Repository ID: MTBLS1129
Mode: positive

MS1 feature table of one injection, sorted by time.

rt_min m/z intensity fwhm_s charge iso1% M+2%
2.64 754.230 2.9e3 3 - - -
2.64 565.803 2.9e3 3 2 62 -
2.65 725.400 1.0e4 2 2 73 -
2.65 483.936 8.6e3 3 3 87 -
2.65 363.205 8.2e3 2 - - -
2.65 363.457 6.3e3 3 - - -
2.65 421.752 5.2e3 3 2 62 -
2.65 350.111 3.4e3 2 2 31 -
2.65 646.630 3.2e3 3 - - -
2.65 508.757 3.1e3 2 - - -
2.65 360.213 5.6e3 3 - - -
2.65 201.123 3.0e3 3 - - -
2.66 388.253 2.1e4 2 1 16 -
2.66 371.226 9.9e3 2 1 18 -
2.66 332.216 6.0e3 2 - - -
2.66 345.211 4.9e3 3 - - -
2.67 393.208 2.1e4 2 1 17 -
2.67 305.166 4.0e3 2 2 44 -
2.67 571.098 6.7e3 3 - - -
2.67 571.296 5.4e3 2 - - -
2.67 593.905 4.5e3 2 - - -
2.67 594.107 4.2e3 2 - - -
2.67 570.896 4.1e3 3 - - -
2.67 571.502 4.0e3 3 - - -
2.67 593.709 2.9e3 3 - - -
2.68 599.389 6.0e3 2 - - -
2.68 298.039 3.8e3 6 - - -
2.68 713.620 3.5e3 2 2 43 -
2.68 414.917 3.2e3 2 - - -
2.69 272.183 1.1e4 2 - - -
2.69 377.146 7.2e3 2 - - -
2.69 282.907 4.1e3 4 - - -
2.69 302.207 3.4e3 3 - - -
2.69 399.125 3.1e3 2 - - -
2.69 493.749 2.9e3 2 - - -
2.69 215.125 1.6e4 4 - - -
2.69 409.724 1.1e4 2 2 42 -
2.69 358.709 3.8e3 3 - - -
2.70 617.362 1.3e4 2 1 27 7
2.70 328.158 3.2e3 2 2 43 -
2.70 288.192 3.0e3 2 - - -
2.70 330.200 4.6e3 3 - - -
2.70 462.571 4.0e3 2 3 73 -
2.70 446.234 3.6e3 3 2 41 -
2.70 246.170 3.5e3 3 - - -
2.70 167.549 3.2e3 48 - - -
2.71 147.091 1.5e4 4 1 11 -
2.71 777.882 7.1e3 2 2 54 -
2.71 543.285 4.4e3 2 3 119 -
2.71 759.372 4.4e3 3 - - -
2.71 777.633 4.2e3 2 2 135 -
2.71 543.034 4.2e3 2 - - -
2.71 569.637 3.0e3 3 3 107 -
2.71 258.130 3.0e3 19 - - -
2.71 207.125 2.9e3 3 - - -
2.71 257.979 1.0e4 2 - - -
2.71 758.976 7.7e3 3 - - -
2.71 759.178 6.0e3 3 - - -
2.71 948.459 4.5e3 3 - - -
2.71 330.206 4.0e3 3 - - -
2.71 758.572 3.6e3 3 1 61 -
2.72 346.197 1.1e4 3 1 18 -
2.72 758.776 5.9e3 3 - - -
2.72 948.209 4.6e3 3 2 83 -
2.72 404.220 4.1e3 2 2 33 -
2.72 145.003 3.5e3 4 - - -
2.72 587.320 3.9e3 3 2 61 -
2.72 425.140 2.9e3 3 - - -
2.73 511.760 8.1e3 2 - - -
2.73 681.672 4.5e3 3 3 119 -
2.73 282.143 3.0e3 3 - - -
2.73 511.507 6.3e3 3 2 71 -
2.73 736.163 4.8e3 2 - - -
2.73 736.362 3.5e3 3 - - -
2.73 919.948 2.8e3 2 - - -
2.74 332.216 1.5e4 2 1 14 -
2.74 622.799 6.0e3 3 1 22 -
2.74 735.963 4.1e3 2 - - -
2.74 236.070 3.7e3 3 - - -
2.74 386.168 2.9e3 3 - - -
2.74 257.975 1.0e4 7 - - -
2.74 394.876 8.5e3 2 3 62 -
2.74 426.531 6.6e3 2 3 70 -
2.74 395.208 4.9e3 3 3 39 -
2.74 789.363 4.4e3 2 1 40 -
2.74 591.806 4.3e3 2 2 65 -
2.74 491.933 4.3e3 3 3 83 -
2.74 201.123 2.9e3 3 - - -
2.75 620.318 1.2e4 2 2 66 -
2.75 400.585 3.1e3 2 3 63 -
2.75 615.968 3.1e3 2 3 90 -
2.75 362.212 2.8e3 2 - - -
2.75 437.235 1.9e4 2 1 17 -
2.75 415.253 7.1e3 2 - - -
2.76 300.198 1.7e4 2 2 29 -
2.76 576.803 4.6e3 3 2 80 -
2.76 263.138 3.5e3 3 - - -
2.76 271.916 3.4e3 2 - - -
2.76 218.974 3.3e3 5 - - -
2.76 384.871 7.4e3 2 3 47 -
2.76 360.214 6.2e3 3 - - -
2.76 623.301 4.5e3 4 1 23 -
2.77 343.130 1.9e4 3 1 13 6
2.77 379.196 3.5e3 3 - - -
2.78 511.295 4.1e3 3 1 24 -
2.78 565.042 3.6e3 3 - - -
2.78 396.219 3.4e3 2 - - -
2.78 276.160 3.3e3 2 - - -
2.78 241.995 3.1e3 3 - - -
2.78 248.220 1.4e4 3 1 16 -
2.78 416.198 6.7e3 2 2 39 -
2.78 356.683 5.1e3 3 2 45 -
2.78 793.444 4.2e3 2 1 41 -
2.79 248.223 1.6e4 2 1 14 -
2.79 441.789 7.1e3 2 2 53 -
2.79 882.565 4.4e3 3 1 53 -
2.80 459.569 6.4e3 2 3 75 -
2.80 688.850 6.2e3 2 2 69 -
2.80 522.291 3.2e3 3 - - -
2.80 555.362 5.0e3 2 1 32 -
2.80 328.223 4.9e3 3 - - -
2.80 406.883 3.8e3 3 3 61 -
2.81 609.816 6.5e3 2 2 65 -
2.81 640.336 4.4e3 2 - - -
2.81 640.136 4.4e3 3 - - -
2.81 400.878 3.2e3 2 - - -
2.81 239.966 1.1e4 16 - - -
2.81 145.001 3.4e3 10 - - -
2.81 443.266 3.0e3 2 - - -
2.82 434.730 6.3e3 3 - - -
2.82 398.702 5.8e3 3 2 35 -
2.82 585.630 5.4e3 3 3 138 -
2.82 593.310 3.9e3 3 2 67 -
2.82 271.916 3.4e3 5 - - -
2.82 548.281 3.2e3 3 - - -
2.82 590.954 1.4e4 3 3 92 -
2.82 429.479 1.4e4 3 2 46 -
2.82 429.730 1.3e4 3 - - -
2.82 469.258 1.1e4 3 2 54 -
2.82 866.951 1.0e4 3 2 94 -
2.82 443.468 8.6e3 2 2 47 -
2.82 443.719 8.4e3 2 - - -
2.82 434.736 6.0e3 3 - - -
2.82 603.601 4.5e3 3 3 106 -
2.82 519.783 4.3e3 3 2 60 -
2.82 598.277 4.0e3 2 3 98 -
2.83 496.755 4.4e3 3 2 83 -
2.83 497.006 4.3e3 3 - - -
2.83 662.002 2.9e3 2 3 106 -
2.83 515.038 2.2e4 2 - - -
2.83 514.788 2.2e4 2 2 67 -
2.83 686.049 1.1e4 2 3 116 -
2.83 515.541 6.0e3 2 - - -
2.83 412.034 4.4e3 2 - - -
2.83 412.235 4.1e3 2 - - -
2.83 698.696 3.1e3 2 3 90 -
2.83 412.435 2.9e3 2 - - -
2.84 481.259 1.2e4 3 1 25 12
2.84 888.428 6.0e3 2 1 46 -
2.84 463.691 5.8e3 2 2 51 -
2.84 498.944 4.7e3 2 3 79 -
2.84 747.911 3.2e3 2 2 75 -
2.84 235.181 1.5e4 2 - - -
2.84 309.467 3.7e3 2 - - -
2.84 459.594 3.4e3 2 - - -
2.85 451.991 6.0e3 2 - - -
2.85 451.739 5.9e3 3 2 55 -
2.85 601.984 5.5e3 2 3 103 -
2.85 282.903 4.3e3 13 - - -
2.85 167.547 3.4e3 9 - - -
2.86 533.081 6.4e3 3 - - -
2.86 400.182 8.5e3 2 1 20 -
2.86 666.098 6.6e3 3 2 49 -
2.86 533.275 4.5e3 3 - - -
2.86 532.875 4.1e3 3 - - -
2.86 330.236 3.1e3 3 - - -
2.86 533.479 3.0e3 2 - - -
2.87 479.239 1.0e4 3 2 33 -
2.87 554.264 8.2e3 3 1 20 -
2.87 506.928 6.0e3 2 3 91 -
2.87 533.280 5.5e3 3 - - -
2.87 666.090 4.9e3 3 2 67 -
2.87 554.931 4.1e3 2 - - -
2.87 665.844 3.9e3 2 2 129 -
2.87 470.254 2.2e4 2 - - -
2.87 454.238 1.2e4 3 3 88 -
2.87 478.986 1.2e4 2 2 61 -
2.87 638.314 1.0e4 2 3 100 -
2.87 937.986 7.4e3 2 2 93 -
2.87 680.853 4.5e3 2 2 83 -
2.87 416.227 3.8e3 4 1 32 -
2.87 650.961 3.5e3 2 3 100 -
2.88 393.200 1.2e4 2 2 44 -
2.88 393.452 1.1e4 2 - - -
2.88 523.931 7.0e3 2 3 92 -
2.88 632.987 4.1e3 3 3 114 -
2.88 301.075 2.9e3 33 - - -
2.88 593.317 2.9e3 3 - - -
2.89 491.754 1.1e4 2 2 55 -
2.89 580.828 4.8e3 3 - - -
2.89 274.965 3.9e3 12 - - -
2.89 516.310 3.7e3 3 - - -
2.89 510.727 2.9e3 2 2 65 -
2.89 374.227 4.7e3 2 - - -
2.89 518.762 3.7e3 3 - - -
2.89 236.999 3.2e3 3 - - -
2.89 518.513 3.0e3 2 2 70 -
2.90 598.570 5.7e3 3 2 49 -
2.90 467.466 3.0e3 2 - - -
2.90 598.321 4.1e3 3 2 113 -
2.90 467.066 3.5e3 2 - - -
2.91 520.332 1.9e4 2 1 20 -
2.91 525.287 9.0e3 2 1 22 -
2.91 236.070 3.0e3 3 - - -
2.91 528.299 6.6e3 2 2 89 -
2.91 528.794 4.6e3 2 - - -
2.92 528.547 7.8e3 3 - - -
2.92 704.060 6.6e3 3 3 102 -
2.92 282.907 4.2e3 3 - - -
2.92 564.230 3.1e3 2 - - -
2.92 592.639 1.3e4 2 3 101 -
2.93 572.812 5.3e3 2 2 77 -
2.93 693.853 5.1e3 2 2 95 -
2.93 620.316 4.9e3 3 2 71 -
2.93 394.859 3.2e3 5 - - -
2.93 462.906 1.4e4 2 3 76 -
2.93 443.899 5.8e3 2 3 69 -
2.94 532.618 1.9e4 2 3 92 -
2.94 514.847 4.2e3 3 - - -
2.94 282.903 4.1e3 3 - - -
2.94 798.424 3.5e3 3 2 77 -
2.94 304.213 3.2e3 3 - - -
2.94 507.460 1.8e4 2 - - -
2.94 507.661 1.4e4 2 - - -
2.94 507.258 1.2e4 3 1 12 -
2.94 541.286 8.5e3 2 2 63 -
2.94 643.558 7.3e3 2 2 44 -
2.94 507.861 7.3e3 3 - - -
2.94 503.857 7.1e3 2 - - -
2.94 844.751 6.2e3 3 3 143 -
2.94 503.655 5.6e3 3 - - -
2.94 504.060 5.0e3 3 - - -
2.94 643.310 4.9e3 3 2 112 -
2.94 632.321 4.2e3 3 3 89 -
2.94 591.278 4.1e3 3 - - -
2.94 508.060 3.1e3 3 - - -
2.95 279.092 7.5e3 20 - - -
2.95 507.856 7.4e3 3 - - -
2.95 515.047 6.5e3 2 - - -
2.95 504.055 5.0e3 3 - - -
2.95 515.249 4.1e3 2 - - -
2.95 504.259 3.7e3 2 - - -
2.95 845.752 3.4e3 3 - - -
2.95 516.951 3.1e3 3 3 91 -
2.95 505.552 2.9e3 3 - - -
2.95 505.299 3.2e3 3 2 57 -
2.96 448.209 1.0e4 3 3 76 -
2.96 562.789 6.1e3 2 2 67 -
2.96 671.811 4.2e3 2 2 74 -
2.96 256.954 3.5e3 42 - - -
2.96 145.005 3.3e3 2 - - -
2.96 456.235 3.2e3 3 2 54 -
2.96 258.133 3.0e3 3 - - -
2.96 499.890 3.0e3 2 3 85 -
2.96 523.056 4.6e3 2 2 74 -
2.97 257.979 9.7e3 9 - - -
2.97 569.315 5.6e3 2 - - -
2.97 523.308 4.9e3 3 - - -
2.97 441.758 3.8e3 3 2 27 -
2.97 564.359 1.4e4 2 1 24 -
2.97 413.754 3.9e3 3 2 63 -
2.97 282.907 3.9e3 2 - - -
2.97 441.507 3.4e3 3 2 39 -
2.97 755.865 3.3e3 3 2 51 -
2.98 118.122 7.5e3 46 - - -
2.98 360.213 6.7e3 3 - - -
2.99 459.479 1.3e4 3 - - -
2.99 459.228 1.2e4 3 2 59 -
2.99 374.229 5.1e3 3 - - -
2.99 621.648 5.0e3 3 3 85 -
2.99 498.020 3.7e3 3 - - -
2.99 497.771 3.3e3 2 2 71 -
3.00 666.549 9.1e3 3 - - -
3.00 666.351 9.0e3 3 - - -
3.00 611.967 7.0e3 3 3 106 -
3.00 666.741 6.5e3 2 - - -
3.00 555.458 4.8e3 3 3 66 -
3.00 318.191 4.6e3 3 2 40 -
3.00 271.913 3.0e3 2 - - -
3.00 558.289 1.2e4 2 2 53 -
3.00 666.945 3.6e3 2 - - -
3.01 538.292 7.0e3 3 3 75 -
3.01 524.785 3.6e3 3 - - -
3.02 88.953 2.3e4 2 - - -
3.02 336.194 1.2e4 1 - - -
3.02 280.099 1.1e4 2 - - -
3.02 120.081 7.3e3 1 - - -
3.02 468.713 6.5e3 1 - - -
3.02 100.113 6.1e3 1 - - -
3.02 361.870 3.3e3 2 - - -
3.02 260.185 1.2e4 2 - - -
3.02 167.549 3.9e3 24 - - -
3.02 218.974 3.2e3 36 - - -
3.03 507.772 5.1e3 4 2 85 -
3.03 486.585 6.8e3 2 3 91 -
3.03 418.199 6.1e3 2 3 68 -
3.03 613.334 4.0e3 2 - - -
3.04 626.842 4.3e3 2 - - -
3.04 467.578 3.0e3 3 3 81 -
3.04 626.589 2.9e3 2 2 117 -
3.04 907.473 7.1e3 2 2 99 -
3.04 582.964 4.5e3 2 3 95 -
3.04 282.903 4.4e3 10 - - -
3.04 617.970 4.3e3 2 3 108 -
3.04 511.598 3.9e3 3 3 86 -
3.04 430.218 3.1e3 3 2 57 -
3.04 463.982 3.0e3 2 - - -
3.05 605.318 6.6e3 3 3 99 -
3.05 463.727 3.0e3 2 2 48 -
3.05 597.027 3.7e3 3 2 107 -
3.06 587.791 2.0e4 2 2 36 -
3.06 587.540 1.5e4 3 2 93 -
3.06 783.050 6.5e3 3 3 121 -
3.06 696.072 6.3e3 3 - - -
3.06 597.278 4.8e3 3 2 42 -
3.06 705.561 2.9e3 2 - - -
3.06 695.819 6.0e3 3 2 74 -
3.06 927.087 5.3e3 3 3 159 -
3.06 695.572 4.4e3 3 1 51 -
3.06 360.213 4.3e3 3 - - -
3.06 344.253 4.2e3 4 - - -
3.06 642.736 3.5e3 3 - - -
3.06 705.310 3.1e3 2 2 69 -
3.07 664.842 3.6e3 2 2 88 -
3.07 173.929 3.1e3 262 - - -
3.07 270.205 3.1e3 2 - - -
3.08 551.556 4.0e3 2 2 79 -
3.08 725.378 3.4e3 3 - - -
3.08 664.836 3.4e3 2 - - -
3.08 576.302 5.0e3 3 1 42 -
3.09 480.238 5.9e3 2 2 62 -
3.09 480.482 5.1e3 3 - - -
3.09 471.501 4.1e3 2 - - -
3.09 471.000 2.1e4 3 - - -
3.09 470.749 2.0e4 2 2 61 -
3.09 639.978 7.4e3 3 3 119 -
3.09 466.496 6.5e3 3 - - -
3.09 542.792 6.1e3 4 2 63 -
3.09 652.410 5.5e3 3 1 31 -
3.09 466.245 5.3e3 2 2 77 -
3.09 551.792 5.1e3 2 2 60 -
3.09 336.166 4.2e3 3 - - -
3.09 634.654 3.3e3 3 3 116 -
3.09 256.951 2.9e3 3 - - -
3.10 940.486 4.7e3 3 2 97 -
3.10 556.988 3.5e3 3 3 97 -
3.10 326.068 3.5e3 3 - - -
3.10 282.907 4.3e3 5 - - -
3.10 693.850 3.5e3 2 1 37 -
3.10 423.570 3.0e3 2 3 77 -
3.11 757.885 1.9e4 3 2 79 -
3.11 518.239 7.9e3 3 3 87 -
3.11 388.933 7.3e3 2 2 29 -
3.11 389.185 5.1e3 2 - - -
3.11 776.856 4.0e3 2 2 76 -
3.11 620.326 3.7e3 3 2 54 -
3.11 488.758 3.5e3 3 - - -
3.11 488.510 2.8e3 3 2 70 -
3.11 486.583 1.8e4 2 3 76 -
3.11 757.880 1.7e4 3 2 88 -
3.11 486.916 1.3e4 2 3 45 -
3.11 729.372 7.4e3 2 2 76 -
3.11 359.220 3.7e3 2 2 36 -
3.11 694.364 3.6e3 7 - - -
3.11 730.385 3.1e3 3 - - -
3.11 499.234 3.0e3 3 3 92 -
3.12 489.883 4.2e3 3 - - -
3.12 548.050 3.7e3 3 2 34 -
3.12 520.783 3.4e3 3 - - -
3.12 547.799 3.1e3 2 2 67 -
3.12 272.933 1.1e4 44 - - -
3.12 687.337 6.8e3 3 3 111 -
3.12 490.082 3.4e3 3 - - -
3.12 612.102 3.4e3 2 - - -
3.12 682.013 3.2e3 3 3 122 -
3.13 507.018 1.7e4 3 - - -
3.13 489.733 1.1e4 3 2 55 -
3.13 326.826 9.3e3 2 3 52 -
3.13 516.005 9.2e3 3 - - -
3.13 515.754 7.6e3 2 2 71 -
3.13 940.510 6.4e3 2 1 55 -
3.13 680.359 5.2e3 3 1 35 74
3.13 481.749 3.2e3 2 2 51 -
3.13 717.117 7.1e3 2 2 45 -
3.13 573.894 5.5e3 2 - - -
3.13 716.868 4.7e3 3 2 118 -
3.13 574.097 4.6e3 3 - - -
3.13 521.286 4.1e3 2 2 40 -
3.13 573.696 3.6e3 3 - - -
3.14 361.706 3.1e3 2 2 49 -
